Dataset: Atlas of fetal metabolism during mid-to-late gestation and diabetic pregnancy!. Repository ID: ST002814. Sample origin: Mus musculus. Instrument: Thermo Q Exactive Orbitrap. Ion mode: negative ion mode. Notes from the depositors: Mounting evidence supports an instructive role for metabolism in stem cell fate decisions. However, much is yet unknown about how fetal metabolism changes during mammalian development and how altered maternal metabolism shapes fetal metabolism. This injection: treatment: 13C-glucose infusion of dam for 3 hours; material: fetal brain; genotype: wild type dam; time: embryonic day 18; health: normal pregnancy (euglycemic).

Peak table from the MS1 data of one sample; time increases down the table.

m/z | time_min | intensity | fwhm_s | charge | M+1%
79.955 | 9.54 | 3.9e4 | 19 | - | -
232.978 | 9.54 | 3.4e4 | 53 | - | -
312.462 | 9.54 | 2.6e4 | 19 | - | -
701.939 | 9.54 | 2.6e4 | 16 | - | -
546.499 | 9.54 | 2.6e4 | 13 | - | -
144.065 | 9.54 | 2.2e4 | 45 | - | -
310.987 | 9.54 | 2.2e4 | 19 | - | -
113.059 | 9.54 | 1.9e4 | 271 | - | -
196.990 | 9.54 | 1.8e4 | 13 | - | -
500.969 | 9.59 | 1.3e5 | 23 | - | -
276.979 | 9.59 | 8.0e4 | 29 | - | -
536.066 | 9.59 | 7.3e4 | 19 | - | -
182.955 | 9.59 | 7.2e4 | 72 | - | -
723.908 | 9.59 | 5.7e4 | 26 | - | -
135.070 | 9.59 | 4.2e4 | 45 | - | -
346.054 | 9.59 | 2.8e4 | 29 | - | -
481.047 | 9.59 | 2.0e4 | 13 | - | -
408.010 | 9.59 | 1.7e4 | 13 | - | -
172.096 | 9.59 | 1.7e4 | 479 | - | -
442.973 | 9.59 | 1.4e4 | 13 | - | -
113.034 | 9.59 | 1.4e4 | 511 | - | -
252.489 | 9.64 | 1.7e5 | 22 | - | -
625.932 | 9.64 | 1.6e5 | 22 | 1 | 32
543.932 | 9.64 | 9.6e4 | 26 | - | -
175.034 | 9.64 | 9.1e4 | 19 | - | -
545.965 | 9.64 | 8.7e4 | 26 | 1 | 24
284.977 | 9.64 | 7.3e4 | 22 | - | -
565.958 | 9.64 | 7.0e4 | 22 | 2 | 36
456.020 | 9.64 | 5.7e4 | 16 | - | -
576.946 | 9.64 | 5.2e4 | 19 | 2 | 56
528.456 | 9.64 | 4.6e4 | 19 | - | -
559.904 | 9.64 | 4.4e4 | 29 | - | -
480.969 | 9.64 | 4.0e4 | 13 | - | -
501.039 | 9.64 | 4.0e4 | 13 | - | -
323.027 | 9.64 | 3.6e4 | 22 | - | -
176.038 | 9.64 | 3.5e4 | 13 | - | -
511.002 | 9.64 | 3.4e4 | 19 | - | -
524.959 | 9.64 | 3.3e4 | 16 | - | -
641.909 | 9.64 | 3.0e4 | 23 | - | -
200.992 | 9.64 | 2.9e4 | 13 | - | -
392.901 | 9.64 | 2.7e4 | 19 | - | -
126.497 | 9.64 | 2.4e4 | 19 | - | -
583.962 | 9.64 | 2.3e4 | 16 | - | -
439.016 | 9.64 | 1.9e4 | 19 | - | -
252.991 | 9.64 | 1.9e4 | 13 | - | -
668.974 | 9.64 | 1.9e4 | 16 | - | -
645.919 | 9.64 | 1.9e4 | 22 | - | -
561.943 | 9.64 | 1.4e4 | 19 | - | -
263.034 | 9.69 | 1.6e5 | 16 | - | -
467.042 | 9.69 | 1.4e5 | 16 | 1 | 28
317.097 | 9.69 | 1.2e5 | 16 | - | -
264.038 | 9.69 | 1.1e5 | 16 | - | -
254.990 | 9.69 | 1.1e5 | 16 | - | -
230.995 | 9.69 | 8.4e4 | 22 | - | -
519.049 | 9.69 | 8.3e4 | 13 | - | -
766.014 | 9.69 | 8.0e4 | 16 | - | -
282.028 | 9.69 | 8.0e4 | 19 | - | -
570.960 | 9.69 | 7.8e4 | 26 | 1 | 28
363.018 | 9.69 | 6.3e4 | 19 | - | -
296.006 | 9.69 | 5.4e4 | 54 | - | -
415.074 | 9.69 | 4.3e4 | 16 | - | -
416.964 | 9.69 | 4.3e4 | 16 | - | -
647.913 | 9.69 | 4.2e4 | 29 | - | -
748.052 | 9.69 | 4.0e4 | 19 | - | -
770.026 | 9.69 | 2.3e4 | 13 | - | -
424.975 | 9.69 | 2.3e4 | 19 | - | -
308.977 | 9.69 | 2.2e4 | 13 | - | -
717.072 | 9.69 | 1.8e4 | 19 | - | -
184.893 | 9.69 | 1.4e4 | 23 | - | -
549.935 | 9.75 | 7.8e4 | 29 | 1 | 31
339.034 | 9.75 | 6.2e4 | 26 | - | -
742.064 | 9.75 | 4.7e4 | 19 | - | -
260.124 | 9.75 | 3.6e4 | 19 | - | -
302.063 | 9.75 | 3.4e4 | 19 | - | -
160.960 | 9.75 | 2.9e4 | 13 | - | -
587.935 | 9.75 | 2.5e4 | 13 | - | -
282.961 | 9.75 | 2.4e4 | 35 | - | -
281.003 | 9.75 | 2.1e4 | 25 | - | -
538.946 | 9.75 | 2.0e4 | 16 | - | -
264.979 | 9.75 | 1.7e4 | 26 | - | -
565.914 | 9.75 | 1.6e4 | 16 | - | -
185.026 | 9.75 | 1.5e4 | 26 | - | -
148.060 | 9.75 | 1.3e4 | 169 | - | -
500.080 | 9.81 | 1.9e5 | 13 | 1 | 22
545.100 | 9.81 | 6.8e4 | 13 | - | -
393.006 | 9.81 | 6.3e4 | 19 | - | -
316.032 | 9.81 | 5.3e4 | 19 | - | -
205.034 | 9.81 | 4.0e4 | 22 | - | -
262.962 | 9.81 | 3.8e4 | 13 | - | -
341.108 | 9.81 | 3.8e4 | 29 | - | -
373.098 | 9.81 | 3.6e4 | 16 | - | -
349.052 | 9.81 | 2.6e4 | 19 | - | -
361.017 | 9.81 | 1.7e4 | 22 | - | -
250.144 | 9.81 | 1.6e4 | 32 | - | -
200.002 | 9.81 | 1.3e4 | 59 | - | -
569.130 | 9.86 | 9.7e4 | 13 | - | -
566.120 | 9.86 | 8.0e4 | 13 | 1 | 49
407.051 | 9.86 | 5.0e4 | 19 | - | -
182.898 | 9.86 | 4.1e4 | 58 | - | -
274.140 | 9.86 | 3.5e4 | 16 | - | -
303.154 | 9.86 | 2.7e4 | 25 | - | -
149.007 | 9.86 | 2.2e4 | 22 | - | -
254.248 | 9.86 | 1.6e4 | 186 | - | -
377.011 | 9.86 | 1.4e4 | 16 | - | -
145.012 | 9.86 | 1.3e4 | 49 | - | -
461.025 | 9.91 | 2.0e5 | 22 | 1 | 16
303.064 | 9.91 | 1.4e5 | 22 | - | -
545.147 | 9.91 | 1.3e5 | 16 | 1 | 19
443.014 | 9.91 | 1.2e5 | 22 | 1 | 15
303.067 | 9.91 | 1.1e5 | 25 | - | -
810.075 | 9.91 | 1.0e5 | 16 | 1 | 35
121.518 | 9.91 | 9.4e4 | 19 | - | -
415.518 | 9.91 | 8.5e4 | 19 | 2 | 32
832.051 | 9.91 | 7.9e4 | 16 | 1 | 39
108.036 | 9.91 | 7.1e4 | 19 | - | -
303.223 | 9.91 | 6.2e4 | 22 | - | -
302.944 | 9.91 | 5.4e4 | 12 | - | -
443.096 | 9.91 | 3.8e4 | 26 | - | -
479.035 | 9.91 | 3.6e4 | 19 | - | -
156.065 | 9.91 | 2.6e4 | 35 | - | -
243.061 | 9.91 | 2.5e4 | 55 | - | -
464.506 | 9.91 | 2.4e4 | 12 | - | -
213.077 | 9.91 | 2.1e4 | 158 | - | -
854.029 | 9.91 | 2.0e4 | 13 | - | -
74.023 | 9.91 | 1.8e4 | 568 | - | -
629.272 | 9.91 | 1.7e4 | 12 | - | -
122.023 | 9.91 | 1.5e4 | 160 | - | -
495.108 | 9.96 | 1.9e5 | 22 | 1 | 21
187.994 | 9.96 | 1.6e5 | 35 | - | -
423.040 | 9.96 | 1.5e5 | 19 | 1 | 11
513.119 | 9.96 | 1.1e5 | 22 | 1 | 18
288.082 | 9.96 | 9.6e4 | 22 | - | -
444.100 | 9.96 | 9.0e4 | 19 | - | -
200.055 | 9.96 | 8.7e4 | 19 | - | -
129.041 | 9.96 | 8.0e4 | 19 | - | -
705.147 | 9.96 | 7.7e4 | 16 | - | -
347.046 | 9.96 | 7.6e4 | 19 | - | -
475.084 | 9.96 | 7.5e4 | 22 | - | -
130.533 | 9.96 | 7.5e4 | 19 | - | -
727.130 | 9.96 | 7.0e4 | 13 | - | -
244.045 | 9.96 | 6.4e4 | 19 | - | -
75.771 | 9.96 | 5.8e4 | 22 | - | -
514.168 | 9.96 | 5.8e4 | 19 | - | -
341.028 | 9.96 | 5.2e4 | 19 | - | -
155.044 | 9.96 | 3.9e4 | 25 | - | -
459.063 | 9.96 | 3.9e4 | 13 | - | -
156.028 | 9.96 | 3.8e4 | 16 | - | -
94.991 | 9.96 | 3.7e4 | 54 | - | -
341.037 | 9.96 | 3.5e4 | 19 | - | -
521.017 | 9.96 | 3.4e4 | 19 | - | -
226.034 | 9.96 | 3.4e4 | 19 | - | -
615.256 | 9.96 | 2.5e4 | 12 | - | -
930.027 | 9.96 | 2.3e4 | 12 | - | -
643.113 | 9.96 | 2.2e4 | 16 | - | -
408.087 | 9.96 | 2.0e4 | 16 | - | -
105.934 | 9.96 | 1.9e4 | 459 | - | -
466.082 | 9.96 | 1.8e4 | 13 | - | -
157.060 | 9.96 | 1.8e4 | 542 | - | -
303.027 | 10.01 | 1.1e5 | 16 | - | -
168.979 | 10.01 | 9.2e4 | 19 | - | -
263.041 | 10.01 | 2.7e4 | 69 | - | -
428.096 | 10.01 | 2.1e4 | 13 | - | -
131.070 | 10.01 | 1.7e4 | 548 | - | -
123.900 | 10.01 | 1.5e4 | 104 | - | -
593.156 | 10.07 | 7.1e4 | 16 | - | -
303.134 | 10.07 | 4.3e4 | 25 | - | -
338.064 | 10.07 | 3.9e4 | 22 | - | -
211.995 | 10.07 | 2.9e4 | 19 | - | -
381.059 | 10.07 | 1.8e4 | 16 | - | -
915.231 | 10.12 | 5.4e4 | 13 | - | -
259.012 | 10.12 | 5.1e4 | 29 | - | -
380.013 | 10.12 | 4.8e4 | 32 | - | -
937.212 | 10.12 | 4.3e4 | 13 | 1 | 30
611.182 | 10.12 | 3.7e4 | 22 | - | -
387.043 | 10.12 | 3.3e4 | 19 | - | -
158.080 | 10.12 | 1.6e4 | 463 | - | -
226.952 | 10.12 | 1.3e4 | 346 | - | -
271.056 | 10.17 | 1.3e5 | 19 | 1 | 10
306.066 | 10.17 | 1.3e5 | 16 | 2 | 23
667.061 | 10.17 | 1.1e5 | 19 | 1 | 49
182.954 | 10.17 | 6.7e4 | 165 | - | -
182.935 | 10.17 | 6.5e4 | 108 | - | -
569.549 | 10.17 | 5.8e4 | 23 | 2 | 66
298.023 | 10.17 | 4.4e4 | 36 | - | -
822.229 | 10.17 | 4.1e4 | 19 | 1 | 35
118.997 | 10.17 | 3.5e4 | 65 | - | -
333.027 | 10.17 | 3.3e4 | 13 | - | -
306.572 | 10.17 | 2.9e4 | 13 | - | -
159.065 | 10.17 | 2.5e4 | 520 | - | -
329.026 | 10.17 | 2.5e4 | 16 | - | -
829.074 | 10.17 | 2.0e4 | 23 | - | -
70.348 | 10.17 | 2.0e4 | 19 | - | -
853.207 | 10.17 | 2.0e4 | 13 | - | -
152.787 | 10.17 | 2.0e4 | 13 | - | -
200.985 | 10.17 | 1.8e4 | 33 | - | -
304.060 | 10.17 | 1.7e4 | 16 | - | -
747.068 | 10.17 | 1.5e4 | 19 | - | -
155.106 | 10.17 | 1.1e4 | 324 | - | -
731.099 | 10.23 | 1.1e5 | 23 | 1 | 36
254.980 | 10.23 | 8.7e4 | 19 | - | -
